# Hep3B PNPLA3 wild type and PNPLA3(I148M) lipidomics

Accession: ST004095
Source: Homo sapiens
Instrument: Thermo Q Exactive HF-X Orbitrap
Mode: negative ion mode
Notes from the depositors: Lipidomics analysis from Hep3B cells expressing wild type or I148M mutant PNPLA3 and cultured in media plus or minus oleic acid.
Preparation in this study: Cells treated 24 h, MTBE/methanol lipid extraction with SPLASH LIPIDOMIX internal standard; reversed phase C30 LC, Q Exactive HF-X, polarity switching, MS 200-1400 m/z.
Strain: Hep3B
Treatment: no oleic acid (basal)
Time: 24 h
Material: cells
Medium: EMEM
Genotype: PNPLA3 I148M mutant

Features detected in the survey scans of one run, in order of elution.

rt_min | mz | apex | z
9.10 | 730.4663 | 9.7e4 | 1
9.10 | 718.5743 | 8.7e4 | -
9.12 | 806.4977 | 2.8e5 | 1
9.12 | 359.0707 | 5.2e4 | -
9.15 | 664.4821 | 5.8e4 | -
9.15 | 891.5205 | 4.5e4 | -
9.15 | 823.4874 | 3.8e4 | -
9.16 | 784.5189 | 7.5e4 | -
9.16 | 749.5506 | 5.8e4 | -
9.16 | 1167.6978 | 5.0e4 | -
9.16 | 242.9943 | 4.1e4 | -
9.16 | 356.1438 | 4.0e4 | -
9.16 | 820.5662 | 4.0e4 | -
9.18 | 858.4738 | 1.7e5 | 1
9.18 | 852.4559 | 8.8e4 | -
9.18 | 1143.6449 | 5.7e4 | -
9.18 | 211.0970 | 4.7e4 | -
9.18 | 806.4593 | 4.4e4 | -
9.19 | 792.5394 | 1.1e5 | 1
9.19 | 994.4450 | 8.8e4 | -
9.19 | 767.4868 | 6.7e4 | -
9.19 | 722.8631 | 6.5e4 | -
9.19 | 859.5290 | 5.3e4 | -
9.21 | 701.5840 | 3.3e5 | 1
9.21 | 749.5979 | 2.3e5 | 1
9.21 | 791.4881 | 2.2e5 | 1
9.21 | 681.6146 | 1.2e5 | -
9.21 | 875.5072 | 1.1e5 | -
9.21 | 1423.0475 | 8.2e4 | -
9.21 | 718.4665 | 7.8e4 | -
9.21 | 1017.4976 | 7.2e4 | -
9.21 | 728.1919 | 7.0e4 | -
9.21 | 722.1307 | 6.3e4 | -
9.21 | 297.1617 | 4.9e4 | -
9.21 | 481.4624 | 4.4e4 | -
9.21 | 719.5711 | 4.0e4 | -
9.22 | 795.5874 | 2.3e5 | 1
9.22 | 1424.0517 | 1.2e5 | 1
9.22 | 926.4598 | 8.8e4 | -
9.22 | 727.6476 | 7.1e4 | -
9.22 | 900.5658 | 7.1e4 | -
9.22 | 728.6024 | 6.5e4 | -
9.22 | 564.4028 | 5.2e4 | -
9.24 | 802.4636 | 1.6e5 | 1
9.24 | 771.5778 | 1.3e5 | -
9.24 | 949.5117 | 8.9e4 | -
9.24 | 920.4430 | 7.5e4 | -
9.24 | 1399.9950 | 7.4e4 | 1
9.24 | 943.4957 | 7.3e4 | -
9.24 | 1446.0971 | 6.9e4 | -
9.24 | 775.6173 | 5.7e4 | -
9.24 | 745.9193 | 5.4e4 | -
9.24 | 794.5047 | 4.6e4 | -
9.25 | 794.5555 | 2.0e5 | 1
9.25 | 870.4513 | 5.5e4 | -
9.27 | 716.5317 | 1.6e5 | 1
9.27 | 769.5044 | 1.3e5 | -
9.27 | 844.5694 | 8.3e4 | 1
9.27 | 916.5321 | 8.2e4 | -
9.27 | 682.6180 | 4.9e4 | -
9.27 | 716.8697 | 4.9e4 | -
9.27 | 739.6506 | 4.9e4 | -
9.28 | 869.5723 | 5.1e4 | -
9.30 | 898.5604 | 3.5e5 | 1
9.30 | 804.5193 | 1.5e5 | 1
9.30 | 214.4278 | 1.3e5 | -
9.30 | 657.4981 | 1.2e5 | -
9.30 | 559.3995 | 6.7e4 | -
9.30 | 227.0921 | 4.0e4 | -
9.31 | 203.0596 | 6.7e4 | -
9.31 | 226.9654 | 5.3e4 | -
9.33 | 1450.0661 | 5.3e4 | -
9.34 | 884.4878 | 2.3e5 | 1
9.34 | 634.4452 | 1.9e5 | 1
9.34 | 590.4189 | 1.5e5 | -
9.34 | 748.9040 | 7.4e4 | -
9.34 | 1427.0137 | 7.1e4 | -
9.34 | 731.4859 | 4.3e4 | -
9.36 | 1054.6523 | 2.5e5 | 1
9.36 | 678.4713 | 1.6e5 | 1
9.36 | 878.4711 | 1.3e5 | -
9.36 | 946.4579 | 8.3e4 | -
9.36 | 495.4783 | 4.2e4 | -
9.37 | 756.4824 | 1.2e5 | 1
9.37 | 1020.4630 | 6.6e4 | -
9.37 | 483.4414 | 5.4e4 | -
9.39 | 831.5018 | 1.3e5 | 1
9.39 | 1452.0272 | 9.7e4 | 1
9.39 | 1014.4456 | 7.1e4 | -
9.39 | 236.9297 | 4.3e4 | -
9.40 | 1287.7407 | 1.4e5 | 1
9.40 | 1464.0066 | 1.0e5 | 1
9.42 | 940.5668 | 3.6e5 | 1
9.42 | 828.4793 | 3.6e5 | 1
9.42 | 949.5066 | 2.0e5 | 1
9.42 | 214.4247 | 1.6e5 | -
9.42 | 748.4343 | 1.6e5 | -
9.42 | 896.4675 | 1.5e5 | 1
9.42 | 214.1345 | 1.5e5 | -
9.42 | 952.4755 | 1.2e5 | -
